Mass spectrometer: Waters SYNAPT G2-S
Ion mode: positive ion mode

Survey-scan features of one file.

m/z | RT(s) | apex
277.107 | 156 | 1.5e3
225.110 | 156 | 1.2e3
246.112 | 156 | 9.9e2
170.082 | 156 | 7.8e2
129.070 | 156 | 3.6e2
260.186 | 157 | 5.6e3
190.123 | 157 | 5.4e3
425.187 | 157 | 9.8e2
285.116 | 157 | 6.5e2
262.108 | 157 | 5.9e2
253.143 | 157 | 5.7e2
316.121 | 157 | 5.6e2
308.152 | 157 | 5.0e2
164.038 | 157 | 4.7e2
272.078 | 157 | 4.2e2
387.162 | 157 | 3.8e2
410.181 | 158 | 2.9e3
186.092 | 158 | 1.8e3
195.113 | 158 | 1.6e3
130.050 | 158 | 1.6e3
491.805 | 158 | 1.4e3
617.232 | 158 | 1.2e3
232.099 | 158 | 8.4e2
217.122 | 158 | 7.1e2
144.081 | 158 | 6.4e2
413.177 | 158 | 5.0e2
188.071 | 159 | 4.4e3
371.131 | 159 | 4.2e3
173.118 | 159 | 2.9e3
160.076 | 159 | 2.5e3
118.066 | 159 | 2.2e3
146.060 | 159 | 1.7e3
532.645 | 159 | 1.7e3
130.066 | 159 | 1.7e3
235.133 | 159 | 1.4e3
387.105 | 159 | 1.1e3
798.460 | 159 | 1.1e3
455.189 | 159 | 1.1e3
195.102 | 159 | 1.0e3
251.128 | 159 | 9.4e2
297.169 | 159 | 8.1e2
247.133 | 159 | 8.0e2
188.108 | 159 | 7.0e2
229.121 | 159 | 6.7e2
259.133 | 159 | 6.3e2
283.099 | 159 | 6.1e2
292.159 | 159 | 5.0e2
439.291 | 159 | 4.1e2
264.121 | 160 | 4.6e3
244.154 | 160 | 4.6e3
266.137 | 160 | 4.2e3
123.117 | 160 | 3.4e3
221.129 | 160 | 3.1e3
167.107 | 160 | 2.5e3
169.123 | 160 | 2.3e3
151.112 | 160 | 2.1e3
196.134 | 160 | 2.1e3
193.133 | 160 | 1.1e3
207.065 | 160 | 9.3e2
191.126 | 160 | 8.5e2
425.177 | 160 | 4.7e2
215.106 | 160 | 4.5e2
130.087 | 160 | 4.4e2
176.071 | 160 | 3.8e2
447.092 | 161 | 5.9e3
469.073 | 161 | 4.9e3
219.138 | 161 | 1.1e3
273.167 | 161 | 1.0e3
293.042 | 161 | 9.6e2
229.142 | 161 | 5.5e2
176.107 | 161 | 4.8e2
186.112 | 161 | 4.1e2
445.076 | 162 | 6.8e3
173.133 | 162 | 2.3e3
153.091 | 162 | 1.7e3
204.102 | 162 | 1.3e3
165.055 | 162 | 6.6e2
143.085 | 162 | 5.5e2
357.188 | 162 | 5.3e2
215.070 | 162 | 4.9e2
306.135 | 162 | 3.8e2
222.113 | 162 | 3.7e2
139.076 | 162 | 3.6e2
287.146 | 163 | 2.1e3
251.138 | 163 | 5.8e2
249.124 | 164 | 3.6e3
269.136 | 164 | 3.4e3
161.108 | 164 | 2.3e3
225.123 | 164 | 2.1e3
179.118 | 164 | 1.4e3
198.113 | 164 | 1.0e3
234.149 | 164 | 9.5e2
223.131 | 164 | 9.3e2
165.128 | 164 | 5.3e2
207.114 | 164 | 4.8e2
212.073 | 164 | 4.1e2
274.109 | 164 | 4.1e2
346.222 | 165 | 5.8e3
186.091 | 165 | 3.0e3
148.079 | 165 | 2.4e3
261.037 | 165 | 1.1e3
291.120 | 165 | 6.7e2
293.135 | 165 | 5.9e2
292.122 | 165 | 5.2e2
180.102 | 165 | 5.1e2
212.107 | 165 | 4.9e2
152.107 | 165 | 4.3e2
385.147 | 166 | 3.0e3
230.079 | 166 | 1.9e3
105.070 | 166 | 1.7e3
133.065 | 166 | 1.5e3
169.123 | 166 | 1.4e3
208.097 | 166 | 9.3e2
193.086 | 166 | 8.7e2
331.174 | 166 | 5.8e2
270.171 | 166 | 4.7e2
362.171 | 166 | 4.4e2
236.130 | 166 | 3.5e2
463.087 | 168 | 6.6e3
501.172 | 168 | 4.1e3
285.149 | 168 | 3.2e3
287.055 | 168 | 3.0e3
107.049 | 168 | 2.3e3
287.091 | 168 | 1.9e3
159.081 | 168 | 1.6e3
173.096 | 168 | 1.1e3
147.081 | 168 | 1.1e3
120.996 | 168 | 1.0e3
146.993 | 168 | 6.4e2
293.149 | 168 | 6.3e2
252.123 | 168 | 4.2e2
263.164 | 168 | 3.8e2
409.183 | 169 | 3.6e3
133.102 | 169 | 3.2e3
119.086 | 169 | 2.6e3
174.058 | 169 | 2.6e3
425.155 | 169 | 1.5e3
423.163 | 169 | 1.2e3
239.129 | 169 | 1.1e3
233.154 | 169 | 7.7e2
199.022 | 169 | 6.6e2
485.100 | 169 | 5.9e2
117.996 | 169 | 5.9e2
351.181 | 169 | 5.7e2
127.980 | 169 | 5.5e2
118.980 | 169 | 5.3e2
100.076 | 169 | 4.7e2
261.112 | 169 | 4.3e2
258.011 | 169 | 4.2e2
291.137 | 169 | 4.0e2
285.076 | 170 | 3.5e3
237.149 | 170 | 1.6e3
189.127 | 170 | 1.6e3
457.203 | 170 | 1.5e3
255.159 | 170 | 1.2e3
173.132 | 170 | 9.4e2
131.086 | 170 | 9.0e2
177.128 | 170 | 7.1e2
461.107 | 170 | 6.8e2
159.117 | 170 | 5.3e2
251.166 | 170 | 3.8e2
191.107 | 171 | 1.4e3
371.168 | 171 | 1.3e3
149.133 | 171 | 8.2e2
265.154 | 171 | 6.9e2
306.132 | 171 | 5.8e2
429.207 | 171 | 5.2e2
190.088 | 171 | 5.0e2
319.128 | 171 | 4.1e2
335.184 | 171 | 4.1e2
265.180 | 171 | 4.0e2
121.101 | 172 | 5.3e3
213.185 | 172 | 5.1e3
235.108 | 172 | 4.7e3
427.169 | 172 | 3.9e3
349.137 | 172 | 3.8e3
268.154 | 172 | 2.9e3
134.097 | 172 | 2.7e3
331.127 | 172 | 2.5e3
250.144 | 172 | 2.5e3
107.086 | 172 | 2.4e3
191.118 | 172 | 2.3e3
267.134 | 172 | 2.2e3
389.217 | 172 | 2.1e3
135.117 | 172 | 1.7e3
371.206 | 172 | 1.5e3
235.167 | 172 | 1.3e3
214.086 | 172 | 1.3e3
193.122 | 172 | 1.3e3
279.168 | 172 | 1.3e3
525.131 | 172 | 1.2e3
147.117 | 172 | 1.2e3
175.112 | 172 | 1.2e3
146.096 | 172 | 8.5e2
294.180 | 172 | 8.0e2
236.092 | 172 | 5.5e2
157.102 | 172 | 4.3e2
218.081 | 172 | 3.6e2
473.105 | 173 | 5.7e3
491.118 | 173 | 5.4e3
